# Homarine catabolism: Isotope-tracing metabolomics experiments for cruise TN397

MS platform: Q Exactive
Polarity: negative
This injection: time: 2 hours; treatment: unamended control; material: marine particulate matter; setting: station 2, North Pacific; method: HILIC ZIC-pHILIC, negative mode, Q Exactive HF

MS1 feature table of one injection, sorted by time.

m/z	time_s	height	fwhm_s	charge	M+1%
61.0033	965	8.0e4	4	-	-
136.9392	971	1.4e5	22	-	-
115.0292	971	9.7e4	7	-	-
119.0434	971	4.8e4	8	-	-
199.0735	971	4.6e4	27	-	-
144.9746	974	4.4e4	7	-	-
115.0055	979	4.8e4	33	-	-
153.0298	980	5.0e4	15	-	-
151.0505	981	9.1e4	16	-	-
126.0187	981	4.7e4	25	-	-
135.0384	981	4.5e4	8	-	-
143.0355	982	6.1e4	9	-	-
204.0887	982	5.7e4	11	-	-
125.0711	982	4.9e4	6	-	-
92.0130	982	4.9e4	13	-	-
200.0575	982	4.8e4	25	-	-
76.9869	983	5.1e5	6	-	-
61.0271	983	9.9e4	13	-	-
158.0352	983	6.6e4	22	-	-
135.0191	983	5.2e4	16	-	-
83.0320	983	4.6e4	9	-	-
169.0513	983	4.4e4	16	-	-
61.0040	984	9.8e4	11	-	-
68.0243	984	5.2e4	33	-	-
149.0348	985	4.4e4	13	-	-
141.0007	986	9.7e4	33	-	-
114.0550	986	5.8e4	8	-	-
91.0210	991	2.6e5	281	-	-
134.9810	991	1.4e5	75	-	-
112.0506	991	5.2e4	47	-	-
61.0361	992	1.4e5	7	-	-
134.8937	992	1.1e5	72	-	-
93.0195	992	5.9e4	49	-	-
100.9982	992	5.0e4	11	-	-
93.0002	993	6.3e4	11	-	-
125.0711	993	5.2e4	11	-	-
214.0804	994	1.1e5	31	-	-
172.0702	994	4.4e4	12	-	-
158.0157	995	4.4e4	7	-	-
61.0018	997	2.9e5	6	-	-
94.9920	997	4.4e4	30	-	-
128.0344	999	1.1e5	27	-	-
135.0667	1000	1.3e5	12	-	-
194.9055	1000	1.3e5	37	-	-
205.0728	1000	8.3e4	9	-	-
188.0937	1000	6.3e4	17	-	-
172.0510	1000	5.9e4	8	-	-
164.0652	1000	5.2e4	17	-	-
137.0710	1000	5.0e4	6	-	-
153.0662	1000	5.0e4	16	-	-
182.0564	1000	4.5e4	7	-	-
255.1001	1002	5.2e4	49	-	-
99.0077	1004	4.7e4	33	-	-
157.0114	1005	6.1e4	36	-	-
146.0351	1006	1.7e5	20	-	-
79.0290	1006	1.3e5	36	-	-
149.0541	1006	8.2e4	41	-	-
222.9296	1007	5.1e4	19	-	-
123.0383	1007	4.5e4	20	-	-
61.0271	1008	9.2e4	14	-	-
208.9497	1008	5.4e4	22	-	-
93.0083	1009	4.8e5	28	-	-
144.0559	1009	2.3e5	86	-	-
61.0046	1009	8.8e4	28	-	-
213.0736	1009	8.5e4	7	-	-
149.0348	1009	7.6e4	7	-	-
141.0296	1009	6.6e4	23	-	-
177.0411	1009	5.2e4	33	-	-
137.0712	1009	5.1e4	6	-	-
134.0715	1010	1.6e5	82	-	-
117.0197	1010	1.1e5	10	-	-
83.0320	1010	5.2e4	14	-	-
157.0114	1011	6.8e4	130	-	-
229.0841	1011	5.2e4	9	-	-
103.0291	1011	4.9e4	22	-	-
117.9277	1013	1.2e5	52	-	-
214.0808	1013	8.6e4	30	-	-
135.9442	1014	2.2e5	59	-	-
174.0779	1014	9.9e4	87	-	-
176.0572	1014	6.5e4	36	-	-
185.0463	1014	5.0e4	33	-	-
127.0140	1014	4.9e4	30	-	-
89.9797	1014	4.8e4	18	-	-
137.0347	1015	1.8e5	13	-	-
146.0463	1015	5.2e4	12	-	-
218.0680	1015	5.2e4	12	-	-
119.0605	1016	1.4e5	48	-	-
230.1047	1016	6.6e4	26	-	-
172.0510	1016	6.1e4	10	-	-
160.0703	1016	5.5e4	22	-	-
165.0408	1017	5.7e4	42	-	-
243.1000	1017	5.2e4	45	-	-
109.0509	1017	4.5e4	9	-	-
138.0664	1018	3.1e5	102	-	-
112.0393	1018	1.1e5	17	-	-
118.0036	1018	6.2e4	43	-	-
167.0568	1018	5.1e4	8	-	-
218.1046	1018	4.7e4	8	-	-
125.0539	1018	4.7e4	9	-	-
124.0143	1018	4.6e4	13	-	-
96.0556	1019	2.4e5	125	-	-
161.0462	1019	2.1e5	116	-	-
146.0351	1019	1.8e5	24	-	-
110.0430	1019	1.5e5	45	-	-
203.0571	1019	7.5e4	18	-	-
177.0412	1019	7.0e4	86	-	-
96.0444	1019	6.8e4	23	-	-
88.0393	1019	4.7e4	9	-	-
90.0086	1020	5.5e5	41	-	-
171.0670	1020	4.1e5	116	-	-
175.0619	1020	4.0e5	119	-	-
116.0244	1020	3.3e5	98	-	-
146.0715	1020	2.1e5	55	-	-
172.0622	1020	2.0e5	37	-	-
135.0303	1020	1.3e5	36	-	-
117.0198	1020	1.2e5	14	-	-
107.0369	1020	1.0e5	16	-	-
146.0545	1020	8.4e4	35	-	-
213.0891	1020	7.5e4	15	-	-
239.1052	1020	6.2e4	7	-	-
119.0479	1020	5.8e4	54	-	-
108.0323	1020	5.3e4	30	-	-
164.0571	1020	5.0e4	12	-	-
137.0711	1020	5.0e4	9	-	-
100.9982	1020	4.9e4	16	-	-
208.9496	1020	4.9e4	9	-	-
229.0843	1020	4.9e4	13	-	-
158.0465	1021	1.4e5	44	-	-
210.0782	1021	1.1e5	10	-	-
176.0824	1021	7.0e4	36	-	-
211.0735	1021	6.5e4	37	-	-
61.0018	1022	2.6e5	11	-	-
80.0242	1022	8.9e4	31	-	-
177.0776	1023	2.7e5	119	-	-
61.0272	1023	1.0e5	15	-	-
92.9588	1023	8.4e4	87	-	-
214.0815	1023	7.3e4	6	-	-
99.0553	1023	4.9e4	59	-	-
118.0400	1024	5.4e5	90	1	8
108.0557	1024	1.9e5	67	-	-
100.0029	1024	8.4e4	30	-	-
158.0352	1024	7.7e4	61	-	-
156.9424	1024	6.0e4	15	-	-
61.0166	1025	4.5e5	6	-	-
191.0934	1025	1.2e5	32	-	-
147.0556	1025	7.9e4	52	-	-
122.0713	1025	7.8e4	8	-	-
155.0455	1025	5.7e4	30	-	-
141.0660	1025	5.6e4	33	-	-
114.9330	1025	5.1e4	73	-	-
136.0143	1025	4.8e4	29	-	-
158.0545	1025	4.7e4	22	-	-
164.0653	1026	5.7e4	32	-	-
92.0324	1027	1.3e5	105	-	-
174.0667	1027	1.2e5	68	-	-
99.9247	1027	5.8e4	20	-	-
215.0096	1027	5.4e4	14	-	-
183.0671	1028	1.1e5	45	-	-
162.0302	1028	6.2e4	53	-	-
117.0911	1028	5.4e4	105	-	-
199.0735	1029	5.9e4	54	-	-
171.1384	1029	5.8e4	70	-	-
217.0728	1029	5.6e4	15	-	-
226.8998	1029	4.6e4	13	-	-
205.1595	1029	4.5e4	20	-	-
61.9982	1030	1.2e5	114	-	-
61.0090	1030	5.3e4	16	-	-
88.0393	1030	5.1e4	18	-	-
213.0736	1031	9.2e4	6	-	-
126.0187	1031	5.4e4	29	-	-
94.9920	1031	5.1e4	21	-	-
170.0466	1031	5.0e4	25	-	-
150.0665	1032	4.9e5	105	1	9
157.0512	1032	4.7e5	119	-	-
152.0458	1032	1.7e5	50	-	-
123.0190	1032	1.5e5	25	-	-
117.0195	1032	1.1e5	7	-	-
185.0827	1032	1.0e5	74	-	-
165.0187	1032	8.4e4	16	-	-
199.0621	1032	5.5e4	54	-	-
124.0587	1032	4.8e4	4	-	-
93.0003	1032	4.6e4	15	-	-
99.0077	1032	4.5e4	33	-	-
209.0089	1033	2.4e5	9	-	-
133.0398	1033	2.0e5	80	-	-
82.9598	1033	5.9e4	126	-	-
167.0568	1033	5.0e4	10	-	-
61.0175	1034	3.5e5	6	-	-
61.0268	1034	8.1e4	10	-	-
132.9834	1034	5.4e5	129	-	-
61.0360	1034	9.2e4	29	-	-
182.0467	1034	5.5e4	15	-	-
102.0186	1034	5.4e4	5	-	-
239.1055	1034	4.4e4	20	-	-
100.0393	1035	1.8e5	112	-	-
72.9919	1035	1.3e5	96	-	-
117.0196	1035	1.0e5	6	-	-
203.0935	1035	7.9e4	107	-	-
123.0302	1035	7.7e4	28	-	-
232.0839	1035	5.2e4	10	-	-
